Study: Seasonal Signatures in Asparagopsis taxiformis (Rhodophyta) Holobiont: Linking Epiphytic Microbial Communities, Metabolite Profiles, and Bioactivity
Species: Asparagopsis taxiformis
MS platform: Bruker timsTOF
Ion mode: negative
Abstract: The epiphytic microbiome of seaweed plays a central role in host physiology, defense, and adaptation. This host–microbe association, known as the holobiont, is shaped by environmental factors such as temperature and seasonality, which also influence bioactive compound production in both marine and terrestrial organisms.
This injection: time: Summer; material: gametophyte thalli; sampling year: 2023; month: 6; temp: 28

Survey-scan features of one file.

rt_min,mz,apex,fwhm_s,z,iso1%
6.34,524.5480,5.0e3,6,-,-
6.34,638.6160,3.2e3,7,-,-
6.34,458.6374,2.8e3,5,-,-
6.34,520.5524,2.7e3,5,-,-
6.34,454.6413,2.4e3,5,-,-
6.34,126.9361,1.5e3,7,-,-
6.35,223.0285,7.5e3,7,1,18
6.35,239.0596,2.9e3,5,-,-
6.35,404.6944,2.7e3,7,-,-
6.35,584.6374,2.5e3,6,-,-
6.35,672.5859,2.4e3,4,-,-
6.35,662.5966,2.0e3,5,-,-
6.37,122.9676,5.4e3,156,-,-
6.37,400.8681,2.4e3,96,-,-
6.37,586.6344,2.4e3,7,-,-
6.37,578.5489,2.3e3,4,-,-
6.37,496.6256,2.3e3,4,-,-
6.37,402.6964,1.8e3,5,-,-
6.37,406.6913,1.4e3,4,-,-
6.37,588.6336,1.3e3,5,-,-
6.39,714.5782,6.8e3,6,-,-
6.39,712.5809,4.9e3,6,-,-
6.39,716.5765,4.7e3,5,-,-
6.39,294.9038,4.5e3,95,-,-
6.39,315.2541,4.4e3,13,-,-
6.39,319.9116,3.8e3,6,-,-
6.39,498.6228,2.0e3,6,-,-
6.39,666.5073,1.5e3,4,-,-
6.41,359.1610,2.4e3,4,-,-
6.41,321.9094,1.8e3,4,-,-
6.42,333.9133,2.8e3,4,-,-
6.42,331.9157,2.6e3,6,-,-
6.42,630.5875,2.2e3,8,-,-
6.42,632.5874,1.7e3,14,-,-
6.42,628.5877,1.6e3,8,-,-
6.42,446.6469,1.4e3,4,-,-
6.42,686.9700,1.1e3,6,-,-
6.44,448.6436,1.8e3,6,-,-
6.46,611.0138,3.7e3,18,-,-
6.46,716.9447,3.2e3,17,-,-
6.46,590.0360,2.6e3,17,-,-
6.46,267.1970,2.1e3,12,-,-
6.46,669.9615,2.0e3,14,-,-
6.48,670.9566,7.8e3,18,1,24
6.48,579.6545,3.8e3,5,-,-
6.48,140.9782,2.6e3,179,-,-
6.48,581.6521,2.5e3,4,-,-
6.48,688.9639,1.5e3,8,-,-
6.48,330.8404,1.2e3,11,-,-
6.49,577.6568,2.3e3,4,-,-
6.49,674.5342,2.1e3,5,-,-
6.49,312.8231,1.6e3,116,-,-
6.51,230.8113,7.2e3,164,-,-
6.51,402.7604,2.3e3,5,-,-
6.51,140.9196,1.5e3,7,-,-
6.51,226.8736,1.2e3,13,-,-
6.53,734.9544,4.8e3,17,1,29
6.53,142.9174,1.4e3,8,-,-
6.55,228.8134,7.6e3,163,-,-
6.55,185.1548,4.6e3,6,-,-
6.55,271.2282,2.3e3,13,-,-
6.58,284.9724,1.8e3,14,-,-
6.58,816.8778,1.4e3,7,-,-
6.60,382.6923,6.9e3,6,-,-
6.60,390.6843,6.2e3,7,-,-
6.60,428.6978,5.1e3,6,-,-
6.60,436.6899,4.9e3,7,-,-
6.60,684.4376,2.7e3,6,-,-
6.60,814.8799,1.8e3,10,-,-
6.63,464.6162,5.0e3,9,-,-
6.63,470.6104,5.0e3,9,-,-
6.63,274.8213,3.7e3,11,-,-
6.63,276.8191,3.6e3,13,-,-
6.63,330.9200,3.1e3,17,-,-
6.63,280.8282,1.5e3,12,-,-
6.65,265.1083,6.8e3,9,-,-
6.65,328.9219,6.7e3,18,-,-
6.65,145.0506,4.2e3,6,-,-
6.65,513.0769,4.0e3,9,-,-
6.65,425.1583,3.9e3,6,-,-
6.65,456.6939,3.6e3,6,-,-
6.65,431.1704,3.4e3,6,-,-
6.65,465.0915,3.2e3,6,-,-
6.65,467.0897,2.6e3,6,-,-
6.65,892.2873,2.1e3,6,-,-
6.65,894.2857,2.1e3,6,-,-
6.65,812.8479,1.4e3,14,-,-
6.68,297.1532,5.1e3,8,-,-
6.68,326.9241,3.6e3,17,-,-
6.68,379.2489,2.2e3,10,-,-
6.68,162.9200,1.9e3,9,-,-
6.68,244.8283,1.6e3,8,-,-
6.68,350.2337,1.6e3,6,-,-
6.70,582.5224,7.6e3,7,-,-
6.70,590.5137,7.2e3,5,-,-
6.70,442.6781,4.9e3,8,-,-
6.70,506.5914,3.8e3,5,-,-
6.70,444.6760,3.7e3,7,-,-
6.70,342.7597,3.3e3,8,-,-
6.70,504.5935,3.3e3,5,-,-
6.70,440.6800,3.3e3,8,-,-
6.70,348.7547,3.2e3,7,-,-
6.70,428.6633,3.0e3,5,-,-
6.70,746.9539,2.9e3,13,-,-
6.70,296.7601,2.7e3,58,-,-
6.70,452.8095,2.1e3,5,-,-
6.70,160.9221,1.6e3,15,-,-
6.70,938.7601,1.4e3,7,-,-
6.72,634.5043,1.7e3,6,-,-
6.72,126.9361,1.6e3,9,-,-
6.72,632.5067,1.4e3,5,-,-
6.74,340.7506,1.5e3,23,-,-
6.76,858.8349,6.9e3,18,1,23
6.76,291.1998,5.5e3,13,-,-
6.76,380.7146,4.2e3,15,-,-
6.76,188.9054,2.8e3,75,-,-
6.78,269.2122,6.6e3,9,-,-
6.78,284.7417,6.5e3,54,-,-
6.78,512.6840,5.2e3,7,-,-
6.78,290.7668,3.6e3,42,-,-
6.78,514.6825,3.5e3,6,-,-
6.78,510.6851,3.2e3,7,-,-
6.80,294.7624,7.2e3,53,-,-
6.80,288.7379,6.0e3,53,-,-
6.80,830.8305,4.1e3,19,-,-
6.80,878.8167,3.3e3,7,-,-
6.80,834.8283,1.5e3,5,-,-
6.82,292.7645,7.5e3,57,-,-
6.82,154.0636,6.9e3,5,-,-
6.82,256.8457,6.7e3,13,-,-
6.82,260.8414,6.7e3,13,-,-
6.82,670.9732,6.0e3,18,1,25
6.82,832.8286,5.1e3,18,-,-
6.82,395.2435,3.1e3,6,-,-
6.82,592.0507,2.8e3,16,-,-
6.82,880.8143,1.5e3,5,-,-
6.82,342.7512,1.4e3,15,-,-
6.84,206.8311,3.9e3,68,-,-
6.84,389.1719,3.2e3,7,-,-
6.86,594.9639,3.9e3,6,-,-
6.86,298.8394,2.2e3,11,-,-
6.86,296.8415,2.1e3,6,-,-
6.88,270.1409,2.4e3,5,-,-
6.88,598.6512,1.9e3,5,-,-
6.88,526.7363,1.9e3,7,-,-
6.88,359.1863,1.7e3,5,-,-
6.88,524.7368,1.3e3,5,-,-
6.90,596.6528,4.9e3,7,-,-
6.90,594.6555,2.3e3,6,-,-
6.90,433.2590,1.9e3,5,-,-
6.90,100.9858,1.5e3,25,-,-
6.92,334.7260,6.9e3,27,-,-
6.92,344.8593,2.4e3,5,-,-
6.92,210.8872,1.2e3,11,-,-
6.94,293.2127,7.0e3,10,-,-
6.94,332.7280,6.8e3,25,-,-
6.94,613.0292,4.0e3,17,-,-
6.94,208.8291,3.8e3,57,-,-
6.94,718.9596,2.9e3,16,-,-
6.94,343.9156,2.7e3,9,-,-
6.94,742.5241,2.4e3,5,-,-
6.94,351.2205,2.3e3,6,-,-
6.94,280.8275,1.0e3,6,-,-
6.96,309.1735,3.8e3,6,-,-
6.96,584.5032,3.3e3,5,-,-
6.96,601.7869,2.9e3,5,-,-
6.96,586.5013,2.8e3,5,-,-
6.96,304.8318,2.6e3,7,-,-
6.96,378.7891,1.9e3,6,-,-
6.98,236.7555,7.7e3,9,-,-
6.98,540.5788,5.8e3,6,-,-
6.98,385.1781,5.8e3,6,-,-
6.98,538.5817,4.4e3,7,-,-
6.98,431.1837,3.8e3,6,-,-
6.98,536.5841,3.3e3,5,-,-
6.98,465.1039,3.0e3,6,-,-
6.98,542.5773,3.0e3,5,-,-
6.98,582.5040,2.7e3,5,-,-
6.98,212.8379,2.3e3,42,-,-
6.98,306.8298,2.3e3,6,-,-
7.00,305.2158,4.1e3,12,-,-
7.00,556.0207,1.8e3,5,-,-
7.02,466.6474,6.8e3,23,-,-
7.02,241.9475,4.1e3,6,-,-
7.02,464.6494,3.5e3,24,-,-
7.02,274.1816,2.3e3,9,-,-
7.02,319.2271,1.4e3,6,-,-
7.04,419.1065,6.0e3,6,-,-
7.04,468.6451,3.9e3,23,-,-
7.04,103.0038,3.2e3,43,-,-
7.04,532.6920,2.7e3,6,-,-
7.04,390.8469,2.1e3,6,-,-
7.04,281.2127,2.0e3,6,-,-
7.04,534.6904,2.0e3,5,-,-
7.04,577.2674,1.7e3,6,-,-
7.04,489.1875,1.6e3,5,-,-
7.06,462.7317,2.4e3,6,-,-
7.06,460.7346,1.9e3,6,-,-
7.06,208.9083,1.7e3,27,-,-
7.10,277.1488,2.5e3,6,-,-
7.10,353.2004,2.2e3,5,-,-
7.10,506.6814,1.9e3,7,-,-
7.10,118.9119,1.5e3,6,-,-
7.12,842.8407,3.4e3,15,-,-
7.12,138.8753,2.3e3,284,-,-
7.12,239.2018,2.1e3,9,-,-
7.12,650.5643,2.0e3,5,-,-
7.12,458.6736,1.3e3,6,-,-
7.14,744.9915,1.6e3,7,-,-
7.16,616.4925,7.8e3,6,-,-
7.16,378.7467,5.6e3,7,-,-
7.16,467.1050,3.4e3,19,-,-
7.16,351.0468,2.8e3,5,-,-
7.16,254.7495,2.7e3,9,-,-
7.16,317.2118,2.5e3,20,-,-
7.16,742.9947,1.5e3,5,-,-
7.16,663.0680,1.3e3,11,-,-
7.18,620.4881,7.0e3,7,-,-
7.18,380.7450,5.5e3,6,-,-
7.18,626.6479,4.4e3,11,-,-
7.18,622.4855,3.1e3,6,-,-
7.18,614.4944,3.0e3,5,-,-
7.18,248.7558,2.7e3,9,-,-
7.18,445.1247,2.7e3,16,-,-
7.18,376.7485,2.0e3,5,-,-
7.18,532.7054,1.3e3,7,-,-
7.20,628.6455,3.7e3,11,-,-
7.20,624.6502,2.7e3,8,-,-
7.20,605.3547,2.5e3,5,-,-
7.20,630.6435,2.1e3,9,-,-
7.20,328.8808,1.4e3,12,-,-
7.20,530.7078,1.4e3,8,-,-
7.22,293.1782,7.1e3,8,-,-
7.22,575.7309,2.7e3,6,-,-
7.22,235.1334,1.8e3,7,-,-
7.22,100.9860,1.3e3,8,-,-
7.24,335.2227,3.7e3,13,-,-
7.24,672.5956,3.0e3,11,-,-
7.24,670.5976,2.8e3,12,-,-
7.24,128.9330,1.9e3,38,-,-
7.24,668.6006,1.5e3,7,-,-
7.24,217.0038,1.2e3,12,-,-
7.26,249.1861,3.0e3,4,-,-
7.26,736.9101,2.9e3,18,-,-
7.26,343.1681,2.3e3,5,-,-
7.26,409.2609,1.9e3,8,-,-
7.26,674.5945,1.9e3,12,-,-
7.26,814.8556,1.6e3,5,-,-
7.28,716.5446,3.3e3,11,-,-
7.28,714.5477,2.4e3,10,-,-
7.28,172.8831,1.5e3,11,-,-
7.30,718.5429,2.4e3,10,-,-
7.32,299.2596,6.0e3,9,-,-
7.32,136.8775,2.0e3,139,-,-
7.32,417.2240,1.7e3,14,-,-
7.32,491.2672,1.5e3,4,-,-
7.33,415.2259,3.7e3,21,-,-
7.33,319.2293,2.9e3,24,-,-
7.33,383.2438,2.1e3,11,-,-
7.35,577.0756,1.5e3,16,-,-
7.35,400.8683,1.4e3,13,-,-
7.37,283.2281,4.4e3,8,-,-
7.37,273.8698,3.8e3,4,-,-
7.37,126.9360,2.6e3,39,-,-
7.37,200.8382,2.2e3,5,-,-
7.37,162.9604,1.7e3,32,-,-
7.37,460.7169,1.6e3,6,-,-
7.39,225.1863,7.8e3,10,-,-
7.39,653.3754,3.3e3,6,-,-
7.39,398.9287,1.8e3,7,-,-
7.39,395.2562,1.8e3,4,-,-
7.39,396.9309,1.6e3,5,-,-
7.41,539.1016,6.3e3,17,1,21
7.41,543.0982,5.8e3,21,1,28
7.41,621.0258,2.7e3,18,-,-
7.41,361.0418,1.8e3,6,-,-
7.41,504.6665,1.5e3,6,-,-
7.41,668.9564,1.2e3,6,-,-
7.42,445.1223,3.1e3,8,-,-
7.42,623.0239,2.6e3,21,-,-
7.42,144.9648,1.7e3,78,-,-
7.44,608.6200,1.2e3,10,-,-
7.46,653.3014,4.9e3,6,-,-
7.46,497.1502,3.3e3,19,-,-
7.46,208.9081,2.5e3,53,-,-
7.46,401.3064,2.0e3,7,-,-
7.46,547.0656,1.6e3,7,-,-
7.46,606.6211,1.4e3,4,-,-
7.46,527.0681,1.3e3,7,-,-
7.46,118.9272,1.2e3,9,-,-
7.48,337.2386,3.9e3,16,-,-
7.48,688.9225,3.7e3,14,-,-
7.48,628.9805,2.8e3,14,-,-
7.48,686.9246,2.5e3,14,-,-
7.48,491.1046,2.5e3,8,-,-
7.48,495.1520,2.3e3,24,-,-
7.48,575.0848,2.3e3,10,-,-
7.48,734.9102,1.7e3,7,-,-
7.48,706.9238,1.7e3,10,-,-
7.48,642.9752,1.4e3,5,-,-
7.48,652.5692,1.3e3,5,-,-
7.50,337.2055,3.9e3,6,-,-
7.50,253.2179,1.7e3,9,-,-
7.52,267.2335,1.8e3,6,-,-
7.54,542.1030,2.8e3,18,-,-
7.54,354.9974,2.3e3,7,-,-
7.54,415.2860,2.2e3,5,-,-
7.54,319.0201,1.8e3,5,-,-
7.54,665.0841,1.7e3,16,-,-
7.54,696.5195,1.6e3,5,-,-
7.56,280.8285,3.4e3,11,-,-
7.56,796.8707,3.2e3,8,-,-
7.56,752.9204,3.0e3,18,-,-
7.56,798.8695,2.8e3,8,-,-
7.56,844.8566,2.3e3,9,-,-
7.56,605.0634,1.6e3,7,-,-
7.56,816.8696,1.4e3,6,-,-
7.58,738.9257,2.6e3,9,-,-
7.58,494.6730,1.6e3,12,-,-
7.58,282.8251,1.2e3,5,-,-
7.60,470.7563,4.3e3,8,-,-
7.60,361.0425,2.2e3,5,-,-
7.60,377.1699,2.1e3,7,-,-
7.62,569.6223,3.5e3,10,-,-
7.62,381.2319,3.0e3,5,-,-
7.62,468.7577,2.7e3,6,-,-
7.62,399.1522,2.4e3,8,-,-
7.62,472.7536,2.4e3,6,-,-
7.62,172.8834,1.4e3,17,-,-
7.64,313.2388,4.5e3,8,-,-
7.64,401.1499,2.6e3,8,-,-
7.64,379.1678,2.4e3,8,-,-
7.64,393.2644,2.2e3,8,-,-
7.64,312.9142,1.3e3,8,-,-
7.66,398.9462,2.4e3,6,-,-
7.66,400.9447,2.1e3,7,-,-
7.66,736.9399,1.5e3,8,-,-
7.66,204.9135,1.4e3,7,-,-
7.68,321.2436,3.4e3,11,-,-
7.69,876.8013,2.3e3,12,-,-
7.69,429.2471,1.2e3,8,-,-
7.71,780.8915,2.9e3,7,-,-
7.71,267.2332,2.9e3,9,-,-
7.71,178.8441,2.2e3,5,-,-
7.71,700.9671,2.0e3,13,-,-
7.71,698.9686,1.8e3,17,-,-
7.73,353.7780,4.1e3,5,-,-
7.73,351.7801,3.8e3,6,-,-
7.73,321.2104,3.1e3,5,-,-
7.73,768.8714,3.0e3,8,-,-
7.73,796.8573,2.6e3,8,-,-
7.73,770.8686,2.3e3,6,-,-
7.73,180.8424,1.8e3,5,-,-
7.73,798.8691,1.6e3,5,-,-
7.75,794.8543,1.9e3,8,-,-
7.77,368.3166,3.6e3,5,-,-
7.77,338.0243,2.2e3,9,-,-
7.77,336.0275,2.1e3,6,-,-
7.77,330.9688,1.9e3,5,-,-
7.77,652.9794,1.4e3,14,-,-
7.81,425.1558,5.9e3,9,-,-
7.81,541.0994,4.9e3,8,-,-
7.81,543.0976,3.0e3,5,-,-
7.81,299.2598,2.5e3,5,-,-
7.81,458.6729,1.5e3,13,-,-
7.83,874.8661,5.4e3,12,1,22
7.83,184.8637,4.2e3,58,-,-
7.83,487.1297,2.9e3,8,-,-
7.83,461.1733,2.8e3,5,-,-
7.83,263.1652,2.7e3,5,-,-
7.83,211.1702,2.4e3,5,-,-
7.83,459.1749,2.2e3,5,-,-
7.83,483.1142,2.0e3,6,-,-
7.83,539.1020,2.0e3,5,-,-
7.85,690.9382,3.4e3,12,-,-
7.85,423.0577,3.2e3,5,-,-
7.85,688.9384,2.6e3,10,-,-
7.85,630.9959,2.6e3,8,-,-
7.85,453.1867,2.2e3,8,-,-
7.85,186.8605,1.6e3,11,-,-
7.85,419.2805,1.5e3,5,-,-
7.88,309.2437,4.1e3,11,-,-
7.88,391.2488,3.7e3,6,-,-
7.90,247.1701,5.1e3,6,-,-
7.90,415.3224,3.6e3,6,-,-
7.90,604.7969,1.7e3,5,-,-
7.90,506.6638,1.5e3,13,-,-
7.92,334.7259,2.5e3,38,-,-
7.92,504.6658,2.0e3,24,-,-
7.92,311.2597,1.9e3,5,-,-
7.94,221.1548,1.5e3,20,-,-
7.96,546.6179,5.3e3,16,-,-
7.96,552.6115,4.9e3,14,-,-
7.96,309.8273,2.6e3,6,-,-
7.96,323.2592,2.4e3,9,-,-
7.96,544.6191,1.5e3,5,-,-
7.96,494.6737,1.3e3,13,-,-
7.98,592.5657,4.8e3,6,-,-
7.98,594.5639,4.8e3,7,-,-
7.98,557.4967,4.4e3,7,-,-
